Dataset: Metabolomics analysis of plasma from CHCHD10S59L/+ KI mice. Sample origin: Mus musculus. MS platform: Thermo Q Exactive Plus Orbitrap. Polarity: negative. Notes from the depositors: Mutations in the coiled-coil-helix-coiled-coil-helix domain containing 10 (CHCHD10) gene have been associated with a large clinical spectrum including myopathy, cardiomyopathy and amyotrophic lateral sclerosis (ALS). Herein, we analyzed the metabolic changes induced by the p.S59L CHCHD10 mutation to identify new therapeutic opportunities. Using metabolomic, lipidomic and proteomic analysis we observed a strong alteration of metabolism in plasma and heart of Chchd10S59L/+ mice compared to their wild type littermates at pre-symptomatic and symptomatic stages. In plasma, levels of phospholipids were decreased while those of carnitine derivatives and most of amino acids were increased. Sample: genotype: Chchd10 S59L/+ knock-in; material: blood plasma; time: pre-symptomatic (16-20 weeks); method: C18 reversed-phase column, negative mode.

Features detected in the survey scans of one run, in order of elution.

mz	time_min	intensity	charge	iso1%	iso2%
554.720	0.02	5.9e5	-	-	-
424.784	0.02	3.9e5	-	-	-
280.869	0.02	2.4e5	-	-	-
100.904	0.02	1.6e5	-	-	-
176.857	0.02	1.6e5	-	-	-
482.790	0.02	9.4e5	-	-	-
334.864	0.02	9.1e5	-	-	-
408.789	0.02	7.6e5	-	-	-
335.862	0.02	6.9e5	-	-	-
298.835	0.02	5.8e5	-	-	-
262.859	0.02	4.6e5	-	-	-
321.873	0.02	4.5e5	-	-	-
306.869	0.02	4.2e5	-	-	-
498.785	0.02	3.8e5	-	-	-
386.842	0.02	2.5e5	-	-	-
484.790	0.02	2.5e5	-	-	-
340.855	0.02	2.4e5	-	-	-
421.798	0.02	1.9e5	-	-	-
480.794	0.02	1.8e5	-	-	-
300.832	0.02	1.7e5	-	-	-
264.874	0.02	1.7e5	-	-	-
349.868	0.03	4.1e5	-	-	-
362.876	0.03	2.5e5	-	-	-
160.841	0.16	6.1e5	-	-	-
164.835	0.16	1.9e5	-	-	-
162.838	0.16	6.1e5	-	-	-
136.871	0.17	1.7e5	-	-	-
134.874	0.18	1.4e5	-	-	-
170.833	0.26	4.3e5	-	-	-
172.829	0.26	2.3e5	-	-	-
168.836	0.26	3.0e5	-	-	-
144.942	0.28	2.1e5	-	-	-
290.854	0.30	3.1e5	-	-	-
113.925	0.30	2.9e5	-	-	-
173.925	0.34	6.3e5	-	-	-
136.891	0.34	3.9e5	-	-	-
163.897	0.34	1.6e5	-	-	-
207.836	0.35	2.1e5	-	-	-
257.857	0.36	2.8e5	-	-	-
135.894	0.36	1.5e5	-	-	-
158.892	0.38	2.0e5	-	-	-
162.893	0.39	5.1e5	-	-	-
160.892	0.39	3.3e5	-	-	-
190.888	0.39	1.8e5	-	-	-
111.019	0.39	1.7e5	-	-	-
145.923	0.41	2.9e5	-	-	-
104.927	0.41	2.5e5	-	-	-
117.918	0.43	4.4e5	-	-	-
100.925	0.44	2.5e5	-	-	-
348.860	0.44	2.7e5	-	-	-
117.924	0.44	1.6e5	-	-	-
306.860	0.45	1.8e5	-	-	-
116.940	0.47	3.3e5	-	-	-
200.858	0.47	2.1e5	-	-	-
251.822	0.49	2.7e5	-	-	-
156.894	0.50	3.0e5	-	-	-
159.893	0.50	3.1e5	-	-	-
205.861	0.51	2.1e5	-	-	-
191.846	0.51	2.0e5	-	-	-
205.839	0.51	2.1e5	-	-	-
161.893	0.51	2.0e5	-	-	-
164.895	0.51	1.9e5	-	-	-
217.861	0.52	3.6e5	-	-	-
224.861	0.52	2.0e5	-	-	-
287.776	0.53	3.0e5	1	31	-
259.856	0.53	4.3e5	-	-	-
257.914	0.53	2.4e5	-	-	-
241.883	0.53	2.0e5	-	-	-
194.924	0.54	1.9e5	-	-	-
199.851	0.54	1.9e5	-	-	-
92.928	0.55	3.3e5	-	-	-
315.864	0.55	2.1e5	-	-	-
216.853	0.56	4.3e5	-	-	-
311.834	0.57	2.5e5	-	-	-
353.856	0.57	2.9e5	-	-	-
208.935	0.57	2.4e5	-	-	-
378.779	0.58	9.9e5	1	16	-
179.936	0.58	6.1e5	-	-	-
237.930	0.58	2.2e5	-	-	-
376.784	0.58	2.0e5	-	-	-
413.792	0.58	1.9e5	-	-	-
329.839	0.58	1.8e5	-	-	-
203.845	0.58	1.7e5	-	-	-
324.859	0.59	5.5e5	-	-	-
278.854	0.59	6.7e5	1	7	-
262.851	0.59	5.1e5	1	17	-
205.936	0.59	4.9e5	-	-	-
309.857	0.60	1.0e6	-	-	-
163.941	0.60	5.9e5	-	-	-
189.850	0.60	4.5e5	-	-	-
311.852	0.60	4.1e5	1	9	-
285.909	0.60	3.2e5	-	-	-
218.854	0.60	3.0e5	-	-	-
156.894	0.60	2.5e5	-	-	-
173.871	0.60	1.8e5	-	-	-
305.968	0.60	1.5e5	-	-	-
239.903	0.60	8.4e5	-	-	-
233.931	0.60	7.3e5	-	-	-
192.928	0.60	4.8e5	-	-	-
350.859	0.60	4.5e5	-	-	-
